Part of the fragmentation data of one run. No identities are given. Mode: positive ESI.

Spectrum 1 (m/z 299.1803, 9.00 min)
mz,intensity
99.027,25
183.143,12
184.912,10
244.783,8
245.227,9
263.154,17
269.056,14
279.234,18
281.243,24
282.233,17
299.180,100

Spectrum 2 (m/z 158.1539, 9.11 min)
mz,intensity
157.122,12
157.494,5
158.114,11
158.152,100

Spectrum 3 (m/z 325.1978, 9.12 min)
mz,intensity
110.963,20
190.124,7
215.875,12
265.189,10
283.061,10
305.151,11
325.194,100

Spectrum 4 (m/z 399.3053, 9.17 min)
mz,intensity
124.075,11
168.068,7
192.084,3
234.038,9
337.049,6
337.076,5
337.105,5
338.296,4
340.113,5
379.394,6
395.908,3
396.403,2
397.295,4
397.315,4
399.309,100

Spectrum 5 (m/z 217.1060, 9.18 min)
mz,intensity
161.139,10
181.114,14
217.106,100

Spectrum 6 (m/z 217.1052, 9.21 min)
mz,intensity
141.089,21
159.096,100

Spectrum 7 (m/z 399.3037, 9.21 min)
mz,intensity
107.089,100
209.143,62
233.080,78
279.118,54
337.100,96
337.238,56
339.123,59
343.217,25
397.156,72
397.254,65

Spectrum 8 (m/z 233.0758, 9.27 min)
mz,intensity
231.031,3
233.076,100

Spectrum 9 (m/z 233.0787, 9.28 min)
mz,intensity
173.069,21
190.896,9
233.081,100

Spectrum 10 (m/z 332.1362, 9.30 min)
mz,intensity
90.062,28
99.121,18
107.070,34
127.069,30
127.142,23
149.062,100
178.067,5
240.227,16
285.135,12
316.123,26
316.164,15
330.174,18

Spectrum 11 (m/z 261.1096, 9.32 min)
mz,intensity
183.137,1
261.109,100

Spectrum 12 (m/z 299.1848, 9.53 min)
mz,intensity
107.077,19
200.124,24
233.067,12
233.118,17
239.106,16
240.083,11
251.119,10
258.200,13
276.021,10
279.181,11
297.194,18
297.292,19
299.185,100

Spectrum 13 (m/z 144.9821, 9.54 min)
mz,intensity
85.044,20
103.954,17
121.924,9
121.966,51
131.957,20
144.978,100

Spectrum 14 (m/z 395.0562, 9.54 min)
mz,intensity
279.348,15
311.257,15
337.104,100
338.112,20
338.707,5
339.723,7
359.174,14
367.165,20
393.208,13
393.259,11

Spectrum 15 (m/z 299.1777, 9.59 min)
mz,intensity
85.969,14
111.047,22
167.012,16
183.129,15
279.235,17
280.167,9
280.228,4
299.177,100

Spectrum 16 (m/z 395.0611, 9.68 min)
mz,intensity
89.071,4
153.095,16
192.073,19
196.131,17
247.154,13
335.189,18
337.058,31
337.112,100
338.120,37
338.911,9
339.077,20
342.038,8
372.183,9
377.265,9
377.322,23
379.231,15
393.258,26

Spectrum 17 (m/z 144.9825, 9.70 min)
mz,intensity
103.961,11
117.969,11
121.914,5
121.967,100
131.965,7

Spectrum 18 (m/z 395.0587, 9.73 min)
mz,intensity
177.160,9
187.009,10
337.061,23
337.110,100
338.034,8
338.120,9
349.197,8
357.195,10
377.313,11
393.196,14

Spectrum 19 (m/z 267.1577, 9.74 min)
mz,intensity
167.105,11
267.156,100

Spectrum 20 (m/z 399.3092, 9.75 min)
mz,intensity
175.999,100
233.212,21
337.110,88
381.178,73
385.038,65
397.272,60

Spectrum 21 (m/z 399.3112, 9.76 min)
mz,intensity
262.030,76
311.257,57
337.118,44
337.357,35
338.033,100
338.125,98
356.191,76

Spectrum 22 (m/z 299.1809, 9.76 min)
mz,intensity
230.120,6
279.198,26
283.152,27
299.182,100

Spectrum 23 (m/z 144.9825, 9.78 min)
mz,intensity
103.960,5
121.965,69
122.974,12
144.985,100

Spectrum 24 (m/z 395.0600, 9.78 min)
mz,intensity
111.116,14
139.153,15
174.137,14
195.119,16
259.087,15
335.320,13
336.989,10
337.105,100
338.091,16
340.112,14
377.309,8
378.336,9
393.159,14

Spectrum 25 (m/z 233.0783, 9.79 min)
mz,intensity
190.899,6
233.080,100

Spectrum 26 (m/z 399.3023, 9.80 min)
mz,intensity
99.044,6
116.075,7
150.066,8
163.083,8
233.076,10
337.111,22
338.084,4
357.164,4
369.189,4
378.771,3
397.210,2
397.286,12
399.303,100

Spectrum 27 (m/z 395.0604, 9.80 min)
mz,intensity
80.948,16
149.128,7
153.098,15
319.194,6
319.304,4
325.178,7
337.092,100
338.081,7
338.111,35
377.285,5
393.410,9

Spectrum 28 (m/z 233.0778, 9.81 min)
mz,intensity
232.107,10
232.912,7
232.958,19
233.032,13
233.074,100
233.116,12

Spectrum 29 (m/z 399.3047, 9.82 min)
mz,intensity
190.901,8
233.074,9
337.111,13
339.098,9
395.141,5
397.160,13
397.289,10
399.309,100

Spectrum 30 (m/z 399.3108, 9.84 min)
mz,intensity
233.061,8
325.828,3
332.015,5
337.070,5
337.099,11
353.291,5
357.238,6
397.224,7
397.292,6
399.307,100

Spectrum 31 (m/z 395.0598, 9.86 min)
mz,intensity
82.942,8
219.060,9
225.060,11
227.054,7
235.091,9
298.147,11
325.156,10
333.239,9
337.102,100
338.085,7
338.107,8
338.141,2
339.205,5
377.322,6
393.101,11
393.237,6
393.274,9

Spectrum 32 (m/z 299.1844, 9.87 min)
mz,intensity
109.095,21
184.833,12
184.869,15
185.881,4
195.143,7
239.251,15
254.171,13
254.991,9
297.120,13
297.158,15
299.183,100

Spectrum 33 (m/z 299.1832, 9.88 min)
mz,intensity
80.933,11
180.978,10
230.057,12
230.098,6
253.171,13
256.050,10
299.182,100

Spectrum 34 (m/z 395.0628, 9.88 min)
mz,intensity
90.957,5
158.965,20
213.136,11
226.938,8
255.212,9
261.118,11
265.967,14
286.067,12
337.108,100
338.096,27
393.216,11
395.065,11

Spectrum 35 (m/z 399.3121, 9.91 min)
mz,intensity
231.060,12
233.086,6
264.012,3
332.044,5
337.085,13
339.046,8
350.926,5
397.272,5
397.316,10
397.369,4
399.308,100

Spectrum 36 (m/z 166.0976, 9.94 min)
mz,intensity
96.072,50
107.062,94
107.131,12
124.089,85
125.062,76
125.080,100
148.090,51
149.936,31
162.002,43

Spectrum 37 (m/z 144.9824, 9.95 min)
mz,intensity
98.964,9
103.929,7
110.953,9
115.972,5
116.963,14
117.892,3
117.978,7
121.968,100
123.964,8
131.957,3
132.943,13
132.968,29
133.968,6
134.962,8
135.962,9
144.979,88

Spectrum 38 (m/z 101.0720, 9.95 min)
mz,intensity
76.937,12
84.081,5
101.072,100

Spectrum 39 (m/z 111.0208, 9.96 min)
mz,intensity
84.951,8
87.005,100
88.002,29
89.005,9
96.008,15
96.094,9
97.010,10
98.943,10
98.965,11
99.016,47
100.014,40
100.033,9
105.017,10
106.019,15
108.992,14
109.021,47

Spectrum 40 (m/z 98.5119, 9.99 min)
mz,intensity
87.000,85
88.997,100
90.947,66
96.009,77

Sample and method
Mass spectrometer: maXis
Run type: blank
Method: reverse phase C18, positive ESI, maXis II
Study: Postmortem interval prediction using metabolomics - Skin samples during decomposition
